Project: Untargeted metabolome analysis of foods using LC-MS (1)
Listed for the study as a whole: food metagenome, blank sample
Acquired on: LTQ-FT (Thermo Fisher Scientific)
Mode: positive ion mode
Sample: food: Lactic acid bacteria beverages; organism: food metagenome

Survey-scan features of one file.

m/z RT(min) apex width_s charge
199.030 8.74 3.7e3 23 -
309.166 8.83 9.0e3 32 -
206.447 8.88 1.3e4 28 -
369.523 8.88 1.2e4 36 3
227.982 8.88 3.1e3 29 -
315.506 8.98 1.1e4 24 -
261.488 8.98 1.0e4 22 -
195.087 8.98 3.6e3 42 -
345.837 8.98 3.1e3 13 -
151.035 9.35 2.9e4 7 -
226.049 9.43 5.0e4 23 -
613.690 9.46 7.2e4 24 -
464.402 9.46 6.7e4 12 -
518.457 9.46 5.1e4 18 -
483.910 9.50 4.3e4 16 -
560.318 9.52 8.6e4 16 -
214.022 9.54 6.8e4 37 -
390.939 9.58 8.6e4 30 -
197.040 9.63 7.9e4 41 -
621.849 9.63 7.2e4 25 -
520.204 9.63 6.0e4 12 -
530.381 9.67 7.9e4 31 -
151.035 9.76 7.2e4 21 -
619.873 9.76 6.9e4 19 -
557.207 9.76 6.9e4 20 -
465.404 9.79 6.9e4 27 -
520.712 9.82 8.0e4 50 -
190.002 9.82 7.7e4 45 -
760.309 9.82 7.3e4 21 -
300.023 9.82 6.6e4 31 -
662.520 9.86 8.9e4 10 -
966.113 9.86 8.7e4 18 -
668.517 9.86 8.4e4 17 -
779.133 9.86 8.2e4 18 -
580.836 9.86 7.9e4 22 -
451.247 9.89 8.6e4 26 -
723.315 9.93 8.8e4 10 -
1125.871 9.93 7.8e4 14 -
518.834 9.99 8.6e4 11 -
236.112 10.24 5.4e4 16 -
457.201 10.24 5.2e4 12 -
628.265 10.37 6.2e4 22 -
324.206 10.37 2.4e4 32 -
391.283 10.37 1.5e4 32 -
504.191 10.47 7.4e4 25 -
342.139 10.47 6.6e4 21 -
380.095 10.64 4.6e4 29 -
310.913 10.72 8.9e4 24 -
666.824 10.72 7.9e4 18 -
902.740 10.72 7.5e4 18 -
378.900 10.72 7.2e4 18 -
446.887 10.72 5.0e4 18 -
514.875 10.72 4.6e4 18 -
768.757 10.72 3.6e4 18 -
950.658 10.79 8.6e4 23 -
1018.642 10.79 8.6e4 18 -
716.740 10.79 7.3e4 23 -
784.731 10.79 7.1e4 18 -
632.784 10.79 5.8e4 24 -
1102.603 10.79 5.4e4 18 -
412.846 10.79 3.6e4 23 -
174.938 10.79 2.8e4 28 -
648.756 10.86 7.2e4 23 -
564.795 10.86 6.6e4 23 -
563.827 10.86 3.6e4 18 -
344.858 10.86 3.3e4 28 -
964.828 10.94 6.3e4 23 -
496.809 10.94 4.1e4 23 -
429.241 10.94 2.8e4 36 -
982.597 11.02 8.9e4 23 -
512.783 11.02 8.6e4 19 -
614.737 11.02 7.5e4 112 -
276.871 11.02 7.1e4 23 -
360.832 11.02 6.0e4 19 -
1343.857 11.02 2.8e4 33 -
517.715 11.16 5.8e4 41 -
489.195 11.29 7.7e4 11 -
843.092 11.29 7.6e4 67 -
1135.378 11.29 7.0e4 26 1
839.160 11.29 3.0e4 41 -
618.236 11.34 7.5e4 11 -
562.951 11.34 7.3e4 119 -
974.327 11.34 7.1e4 15 -
519.209 11.34 6.9e4 41 -
750.201 11.34 6.2e4 49 -
561.191 11.34 6.1e4 55 -
748.635 11.34 5.1e4 20 -
1189.412 11.37 6.0e4 37 -
941.859 11.37 5.2e4 11 -
518.083 11.37 2.0e4 38 -
686.386 11.42 3.5e4 23 -
685.400 11.47 7.7e4 20 -
685.046 11.47 6.6e4 25 2
774.287 11.47 5.7e4 13 -
685.502 11.47 5.3e4 25 -
685.635 11.47 3.6e4 25 -
685.725 11.47 2.6e4 22 -
684.663 11.47 2.2e4 20 -
1027.360 11.50 6.6e4 32 -
967.413 11.50 5.3e4 72 -
